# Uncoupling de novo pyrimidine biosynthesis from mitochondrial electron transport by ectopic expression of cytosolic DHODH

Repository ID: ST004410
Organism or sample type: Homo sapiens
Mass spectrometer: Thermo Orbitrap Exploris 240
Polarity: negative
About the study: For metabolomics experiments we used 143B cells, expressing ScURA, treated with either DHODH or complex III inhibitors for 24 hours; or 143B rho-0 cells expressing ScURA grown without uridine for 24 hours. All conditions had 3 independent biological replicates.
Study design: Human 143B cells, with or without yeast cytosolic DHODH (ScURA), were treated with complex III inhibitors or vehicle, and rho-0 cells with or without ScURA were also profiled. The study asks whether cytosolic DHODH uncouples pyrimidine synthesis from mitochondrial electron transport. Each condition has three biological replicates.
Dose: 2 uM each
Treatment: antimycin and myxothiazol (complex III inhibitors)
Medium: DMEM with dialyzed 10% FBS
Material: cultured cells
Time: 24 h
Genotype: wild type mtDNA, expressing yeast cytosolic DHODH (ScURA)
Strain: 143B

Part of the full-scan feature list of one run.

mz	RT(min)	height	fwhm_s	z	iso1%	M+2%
255.237	4.20	1.6e5	4	-	-	-
60.986	4.22	7.0e5	8	-	-	-
85.029	4.23	2.9e5	34	-	-	-
129.019	4.23	2.6e5	13	-	-	-
128.997	4.23	2.0e5	18	-	-	-
174.041	4.25	2.0e5	19	-	-	-
208.028	4.27	1.6e6	24	-	-	-
171.139	4.27	4.3e5	5	-	-	-
247.994	4.27	3.4e5	6	-	-	-
241.217	4.27	2.1e5	23	-	-	-
297.070	4.27	1.6e5	18	-	-	-
311.169	4.28	2.2e5	30	-	-	-
302.000	4.28	1.8e5	28	-	-	-
299.026	4.28	1.4e5	7	-	-	-
269.248	4.28	1.4e5	6	-	-	-
325.184	4.30	3.0e5	15	-	-	-
491.150	4.31	1.1e5	6	-	-	-
146.046	4.34	1.7e6	22	-	-	-
115.004	4.34	8.2e5	19	-	-	-
301.042	4.34	4.7e5	13	-	-	-
190.010	4.34	4.4e5	13	-	-	-
150.017	4.34	4.3e5	10	-	-	-
71.014	4.34	3.3e5	11	-	-	-
187.072	4.36	7.7e5	38	-	-	-
166.994	4.36	1.2e5	9	-	-	-
74.025	4.37	2.0e5	45	-	-	-
116.929	4.39	2.7e5	9	-	-	-
317.079	4.39	2.3e5	23	-	-	-
339.199	4.39	1.8e5	13	-	-	-
359.052	4.39	1.1e5	7	-	-	-
76.970	4.41	1.6e5	7	-	-	-
303.094	4.41	1.4e5	8	-	-	-
143.071	4.41	1.3e5	7	-	-	-
257.240	4.44	2.3e5	22	-	-	-
167.058	4.44	1.3e5	8	-	-	-
61.011	4.44	1.2e5	7	-	-	-
60.986	4.47	5.6e5	7	-	-	-
281.249	4.47	2.1e5	21	-	-	-
173.082	4.47	1.9e5	22	-	-	-
143.108	4.48	1.7e5	21	-	-	-
253.217	4.50	1.9e5	47	-	-	-
221.155	4.50	1.7e5	8	-	-	-
170.080	4.50	1.7e5	11	-	-	-
299.026	4.50	1.6e5	5	-	-	-
60.009	4.51	2.1e5	41	-	-	-
89.043	4.51	1.5e5	18	-	-	-
121.029	4.53	1.4e5	12	-	-	-
237.134	4.54	1.8e5	13	-	-	-
131.071	4.54	1.5e5	12	-	-	-
269.249	4.56	1.3e5	4	-	-	-
224.166	4.59	1.4e5	16	-	-	-
199.000	4.59	1.2e5	10	-	-	-
203.067	4.61	1.9e5	17	-	-	-
167.058	4.61	1.7e5	22	-	-	-
116.929	4.62	4.3e5	10	-	-	-
206.047	4.62	2.8e5	37	-	-	-
241.217	4.62	1.6e5	15	-	-	-
185.155	4.62	1.5e5	11	-	-	-
98.967	4.62	1.2e5	15	-	-	-
641.090	4.62	1.2e5	7	-	-	-
167.035	4.64	2.9e5	22	-	-	-
231.023	4.64	1.5e5	9	-	-	-
157.087	4.65	1.8e5	20	-	-	-
100.040	4.65	1.5e5	14	-	-	-
115.076	4.67	2.0e5	11	-	-	-
339.199	4.67	1.9e5	9	-	-	-
124.991	4.67	1.8e5	23	-	-	-
103.999	4.67	8.5e4	6	-	-	-
117.019	4.68	3.1e5	23	-	-	-
150.040	4.68	2.6e5	15	-	-	-
84.009	4.68	2.5e5	53	-	-	-
299.068	4.70	3.2e5	21	-	-	-
76.970	4.70	1.4e5	10	-	-	-
322.009	4.72	2.8e5	14	-	-	-
337.087	4.72	1.6e5	11	-	-	-
60.999	4.73	6.3e5	4	-	-	-
255.237	4.73	1.9e5	27	-	-	-
272.019	4.73	1.8e5	14	-	-	-
143.108	4.73	1.3e5	14	-	-	-
319.077	4.75	6.9e5	12	-	-	-
233.021	4.76	4.0e5	17	-	-	-
238.128	4.76	2.4e5	31	-	-	-
283.259	4.76	1.6e5	6	-	-	-
116.035	4.76	1.2e5	7	-	-	-
359.069	4.78	2.0e5	16	-	-	-
241.217	4.78	1.6e5	7	-	-	-
127.076	4.78	1.4e5	9	-	-	-
188.036	4.79	4.0e5	19	-	-	-
268.003	4.79	1.6e5	16	-	-	-
355.187	4.79	1.4e5	6	-	-	-
102.064	4.79	1.2e5	12	-	-	-
192.034	4.81	9.6e5	58	-	-	-
168.050	4.81	1.2e5	7	-	-	-
89.043	4.86	2.1e5	26	-	-	-
94.981	4.87	1.2e6	59	-	-	-
87.045	4.87	2.4e5	108	-	-	-
374.115	4.89	2.3e5	8	-	-	-
224.166	4.90	1.2e5	10	-	-	-
61.000	4.92	5.8e5	8	-	-	-
60.986	4.93	5.7e5	13	-	-	-
237.134	4.93	1.8e5	6	-	-	-
256.094	4.95	5.1e5	34	-	-	-
98.967	4.95	1.4e5	11	-	-	-
121.030	4.95	1.2e5	5	-	-	-
640.242	4.96	3.1e5	5	-	-	-
172.070	4.99	2.8e5	14	-	-	-
226.863	5.01	4.5e5	47	-	-	-
299.026	5.01	1.3e5	8	-	-	-
127.076	5.03	2.5e5	16	-	-	-
655.226	5.03	2.4e5	12	-	-	-
281.249	5.03	2.2e5	57	-	-	-
165.041	5.03	1.7e5	21	-	-	-
102.056	5.04	1.9e5	18	-	-	-
429.154	5.06	1.4e6	11	1	22	-
265.057	5.06	4.0e5	27	-	-	-
377.047	5.06	1.5e5	10	-	-	-
414.170	5.07	9.3e5	16	1	21	-
115.004	5.07	4.4e5	20	-	-	-
451.136	5.07	2.3e5	14	-	-	-
308.057	5.07	1.7e5	7	-	-	-
199.000	5.07	1.7e5	7	-	-	-
418.105	5.07	1.6e5	10	-	-	-
225.065	5.09	1.1e6	23	1	19	-
407.172	5.09	5.1e5	9	-	-	-
288.060	5.09	3.5e5	22	-	-	-
354.106	5.09	2.5e5	16	-	-	-
323.041	5.09	2.5e5	16	-	-	-
188.093	5.09	1.4e5	10	-	-	-
473.118	5.09	1.1e5	7	-	-	-
71.014	5.10	2.1e5	20	-	-	-
445.128	5.10	1.7e5	6	-	-	-
641.090	5.10	1.3e5	5	-	-	-
257.240	5.12	1.6e5	20	-	-	-
259.130	5.12	1.4e5	10	-	-	-
60.009	5.13	2.3e5	51	-	-	-
167.058	5.13	1.6e5	17	-	-	-
94.981	5.15	1.2e6	15	-	-	-
73.030	5.15	5.6e5	183	-	-	-
115.076	5.15	1.6e5	10	-	-	-
392.125	5.17	1.5e5	7	-	-	-
121.029	5.17	1.4e5	14	-	-	-
101.061	5.18	1.6e6	103	-	-	-
241.217	5.18	1.5e5	8	-	-	-
205.160	5.18	1.4e5	9	-	-	-
122.968	5.23	1.3e5	6	-	-	-
331.029	5.24	1.4e5	12	-	-	-
430.993	5.24	1.1e5	8	-	-	-
80.012	5.27	1.4e5	19	-	-	-
157.087	5.27	1.3e5	8	-	-	-
60.986	5.29	5.3e5	7	-	-	-
224.166	5.29	1.5e5	11	-	-	-
206.067	5.29	1.4e5	4	-	-	-
116.929	5.30	4.3e5	8	-	-	-
311.169	5.35	9.9e4	10	-	-	-
167.058	5.37	2.0e5	30	-	-	-
143.108	5.40	2.0e5	52	-	-	-
184.961	5.42	2.8e5	30	-	-	-
325.184	5.42	2.0e5	10	-	-	-
89.043	5.42	1.6e5	12	-	-	-
102.056	5.42	1.5e5	7	-	-	-
178.903	5.43	1.8e5	13	-	-	-
165.041	5.43	1.8e5	47	-	-	-
172.958	5.45	2.7e5	27	-	-	-
127.076	5.45	2.0e5	26	-	-	-
102.064	5.45	1.8e5	9	-	-	-
257.240	5.45	1.6e5	14	-	-	-
253.217	5.46	1.6e5	7	-	-	-
243.062	5.48	2.2e5	14	-	-	-
98.967	5.49	1.9e5	17	-	-	-
312.011	5.49	1.3e5	7	-	-	-
205.160	5.51	2.1e5	29	-	-	-
172.070	5.51	2.1e5	16	-	-	-
283.078	5.52	1.8e5	19	-	-	-
60.986	5.54	6.0e5	10	-	-	-
60.990	5.55	5.1e5	15	-	-	-
122.968	5.55	2.0e5	24	-	-	-
226.863	5.57	4.4e5	34	-	-	-
146.966	5.57	2.4e5	31	-	-	-
235.121	5.57	2.2e5	43	-	-	-
168.050	5.60	1.7e5	14	-	-	-
89.043	5.62	1.6e5	11	-	-	-
85.030	5.63	2.4e5	11	-	-	-
241.217	5.63	1.7e5	24	-	-	-
377.142	5.63	1.4e5	8	-	-	-
237.134	5.63	1.0e5	7	-	-	-
100.986	5.65	3.0e5	39	-	-	-
224.166	5.65	1.7e5	15	-	-	-
286.054	5.65	1.6e5	26	-	-	-
221.155	5.65	1.6e5	13	-	-	-
296.074	5.66	3.4e5	12	-	-	-
169.098	5.66	2.9e5	15	-	-	-
238.128	5.66	2.6e5	18	-	-	-
115.076	5.66	1.7e5	25	-	-	-
228.932	5.66	1.7e5	26	-	-	-
94.981	5.68	1.5e6	31	-	-	-
297.244	5.68	1.6e5	17	-	-	-
185.118	5.69	1.6e5	14	-	-	-
253.217	5.69	1.6e5	7	-	-	-
102.064	5.69	1.0e5	7	-	-	-
135.030	5.71	5.5e5	20	-	-	-
102.056	5.71	2.4e5	6	-	-	-
290.029	5.71	1.5e5	15	-	-	-
60.986	5.72	6.4e5	8	-	-	-
206.047	5.72	3.1e5	21	-	-	-
182.964	5.74	5.4e5	62	-	-	-
168.050	5.74	1.5e5	13	-	-	-
142.917	5.77	3.0e5	18	-	-	-
131.071	5.77	1.2e5	9	-	-	-
80.012	5.80	1.4e5	7	-	-	-
76.970	5.82	2.6e5	14	-	-	-
102.056	5.83	1.5e5	5	-	-	-
166.994	5.83	1.1e5	6	-	-	-
140.919	5.85	3.2e5	11	-	-	-
128.997	5.85	2.0e5	15	-	-	-
114.056	5.86	5.8e5	14	-	-	-
224.013	5.86	1.9e5	7	-	-	-
254.882	5.88	2.4e5	16	-	-	-
165.894	5.88	1.3e5	16	-	-	-
94.981	5.89	1.2e6	30	-	-	-
60.009	5.89	1.7e5	33	-	-	-
189.035	5.91	1.3e5	9	-	-	-
163.896	5.93	1.5e5	15	-	-	-
205.160	5.93	1.2e5	4	-	-	-
134.895	5.94	1.6e6	4	-	-	-
136.892	5.94	4.5e5	5	-	-	-
241.217	5.94	1.7e5	7	-	-	-
206.067	5.96	3.0e5	11	-	-	-
61.005	5.96	2.0e5	36	-	-	-
417.179	5.96	1.9e5	19	-	-	-
165.019	5.96	8.5e4	7	-	-	-
187.038	5.97	4.1e5	9	-	-	-
115.076	5.97	1.9e5	16	-	-	-
372.117	5.97	1.9e5	14	-	-	-
257.240	5.97	1.6e5	14	-	-	-
199.134	5.97	1.3e5	11	-	-	-
80.917	5.99	1.6e6	30	-	-	-
61.000	5.99	5.2e5	12	-	-	-
180.827	5.99	2.0e5	7	-	-	-
224.166	5.99	1.7e5	23	-	-	-
152.884	5.99	1.4e5	9	-	-	-
281.078	6.00	1.1e6	21	-	-	-
293.176	6.00	4.2e5	21	-	-	-
170.997	6.00	3.0e5	32	-	-	-
199.000	6.00	1.1e5	5	-	-	-
328.169	6.02	7.3e5	19	1	19	-
256.059	6.02	2.9e5	28	-	-	-
182.825	6.02	2.2e5	22	-	-	-
290.088	6.02	1.7e5	12	-	-	-
363.971	6.02	1.6e5	19	-	-	-
192.033	6.03	3.5e5	9	-	-	-
304.016	6.03	2.7e5	26	-	-	-
238.128	6.03	2.5e5	18	-	-	-
138.875	6.03	2.2e5	15	-	-	-
102.056	6.03	1.9e5	20	-	-	-
114.020	6.03	1.0e5	9	-	-	-
218.103	6.05	9.1e5	8	-	-	-
288.909	6.05	3.0e5	18	-	-	-
306.013	6.05	2.1e5	28	-	-	-
329.153	6.05	2.0e5	17	-	-	-
242.103	6.05	1.7e5	13	-	-	-
311.169	6.05	1.4e5	21	-	-	-
312.908	6.07	4.9e5	16	1	26	-
330.919	6.07	4.4e5	13	-	-	-
246.109	6.07	3.1e5	21	-	-	-
164.839	6.07	2.1e5	6	-	-	-
290.007	6.07	2.0e5	15	-	-	-
74.025	6.07	1.5e5	31	-	-	-
174.947	6.08	4.7e5	21	-	-	-
273.101	6.08	2.3e5	23	-	-	-
209.934	6.08	2.1e5	23	-	-	-
292.005	6.08	2.0e5	13	-	-	-
311.912	6.08	1.7e5	9	-	-	-
128.035	6.10	1.1e6	10	-	-	-
136.892	6.10	1.0e6	5	-	-	-
164.836	6.10	9.2e5	5	-	-	-
286.912	6.10	9.2e5	7	-	-	-
210.932	6.10	7.1e5	17	-	-	-
194.906	6.10	3.8e5	7	-	-	-
232.925	6.10	2.6e5	14	-	-	-
330.165	6.10	2.4e5	19	-	-	-
268.801	6.10	1.5e5	7	-	-	-
282.081	6.10	1.2e5	20	-	-	-
78.919	6.11	1.6e6	30	-	-	-
188.093	6.11	6.8e5	16	-	-	-
61.000	6.11	5.2e5	5	-	-	-
136.878	6.11	2.8e5	9	-	-	-
297.981	6.11	2.6e5	21	-	-	-
332.916	6.11	1.8e5	13	-	-	-
233.078	6.11	1.7e5	15	-	-	-
336.898	6.11	1.3e5	7	-	-	-
94.925	6.13	1.3e6	9	-	-	-
60.991	6.13	8.3e5	7	-	-	-
132.946	6.13	6.2e5	24	-	-	-
196.065	6.13	5.5e5	7	-	-	-
198.954	6.13	2.3e5	14	-	-	-
226.865	6.13	1.7e5	7	-	-	-
355.939	6.13	1.6e5	20	-	-	-
144.866	6.13	1.6e5	7	-	-	-
165.041	6.13	1.4e5	9	-	-	-
509.068	6.13	1.4e5	6	-	-	-
413.897	6.13	1.2e5	17	-	-	-
215.033	6.14	1.6e6	4	-	-	-
306.077	6.14	5.8e5	20	-	-	-
169.098	6.14	5.5e5	23	-	-	-
295.984	6.14	3.8e5	19	-	-	-
253.999	6.14	2.5e5	13	-	-	-
187.109	6.14	2.3e5	15	-	-	-
178.054	6.14	1.8e5	20	-	-	-
329.923	6.14	1.7e5	8	-	-	-
175.072	6.14	1.6e5	14	-	-	-
248.054	6.16	1.1e6	25	-	-	-
238.025	6.16	1.1e6	17	-	-	-
314.905	6.16	2.3e5	13	-	-	-
391.154	6.16	1.5e5	19	-	-	-
258.056	6.16	1.4e5	12	-	-	-
185.155	6.16	9.7e4	6	-	-	-
60.995	6.17	9.1e5	9	-	-	-
449.113	6.17	5.5e5	19	1	23	43
240.022	6.17	4.1e5	16	-	-	-
353.942	6.17	1.6e5	7	-	-	-
258.921	6.17	1.0e5	12	-	-	-
441.081	6.19	3.7e5	10	-	-	-
205.083	6.19	2.1e5	18	-	-	-
567.027	6.19	1.2e5	8	-	-	-
399.096	6.19	1.1e5	16	-	-	-
383.122	6.21	7.0e5	16	1	18	-
376.118	6.21	6.0e5	9	-	-	-
273.120	6.21	2.4e5	25	-	-	-
276.932	6.21	2.2e5	6	-	-	-
507.071	6.21	1.7e5	16	-	-	-
252.942	6.21	1.6e5	12	-	-	-
108.902	6.21	1.6e5	21	-	-	-
443.078	6.21	1.2e5	11	-	-	-
181.070	6.22	1.4e6	18	1	10	-
259.130	6.22	2.8e5	15	-	-	-
239.029	6.22	2.2e5	7	-	-	-
172.958	6.22	1.6e5	20	-	-	-
501.036	6.22	1.1e5	7	-	-	-
329.172	6.22	9.5e4	8	-	-	-
60.977	6.22	7.9e4	12	-	-	-
196.065	6.24	6.3e5	6	-	-	-
245.114	6.24	3.3e5	15	-	-	-
96.922	6.24	2.8e5	25	-	-	-
187.098	6.24	2.1e5	13	-	-	-
218.040	6.25	8.5e5	18	1	15	-
163.040	6.25	1.8e5	19	-	-	-
393.085	6.25	1.5e5	13	-	-	-
499.039	6.25	1.4e5	11	-	-	-
357.109	6.25	1.4e5	10	-	-	-
94.925	6.27	1.4e6	7	-	-	-
119.050	6.27	3.5e5	17	-	-	-
286.054	6.27	3.3e5	6	-	-	-
247.061	6.27	2.7e5	29	-	-	-
135.069	6.27	1.6e5	11	-	-	-
319.007	6.27	1.3e5	14	-	-	-
211.084	6.27	9.1e4	9	-	-	-
361.140	6.27	7.9e4	5	-	-	-
377.085	6.28	3.0e5	22	-	-	-
232.094	6.28	2.3e5	32	-	-	-
71.014	6.28	1.5e5	22	-	-	-
282.034	6.28	1.0e5	4	-	-	-
573.115	6.30	1.7e6	10	1	29	16
245.043	6.30	9.0e5	23	-	-	-
184.961	6.30	1.1e5	7	-	-	-
174.957	6.31	8.1e5	45	-	-	-
179.056	6.31	4.5e5	13	-	-	-
226.864	6.31	2.5e5	17	-	-	-
359.124	6.31	1.8e5	19	-	-	-
182.073	6.31	9.7e4	11	-	-	-
379.082	6.31	9.7e4	7	-	-	-
146.863	6.31	8.6e4	8	-	-	-
283.030	6.33	3.0e5	13	-	-	-
78.959	6.33	2.9e5	29	-	-	-
784.149	6.33	1.9e5	10	-	-	-
362.102	6.33	1.1e5	5	-	-	-
161.046	6.33	1.0e5	13	-	-	-
233.078	6.33	1.0e5	7	-	-	-
163.062	6.35	1.7e5	24	-	-	-
363.971	6.35	1.3e5	10	-	-	-
168.832	6.35	1.3e5	21	-	-	-
143.108	6.35	9.0e4	23	-	-	-
134.943	6.36	2.5e5	10	-	-	-
453.081	6.36	8.7e4	6	-	-	-
641.662	6.36	8.6e4	8	-	-	-
785.004	6.38	1.1e5	8	-	-	-
697.330	6.38	9.1e4	9	-	-	-
455.097	6.39	4.2e5	10	-	-	-
202.803	6.39	8.0e4	7	-	-	-
112.986	6.41	1.2e6	10	-	-	-
135.045	6.41	9.7e4	6	-	-	-
87.009	6.42	7.0e5	17	-	-	-
131.071	6.42	1.0e5	22	-	-	-
252.942	6.42	1.0e5	20	-	-	-
165.041	6.42	9.3e4	10	-	-	-
222.044	6.44	1.9e5	31	-	-	-
114.020	6.44	1.0e5	15	-	-	-
122.025	6.44	8.7e4	11	-	-	-
695.998	6.45	1.9e5	12	-	-	-
136.892	6.45	1.2e5	7	-	-	-
184.961	6.45	8.9e4	19	-	-	-
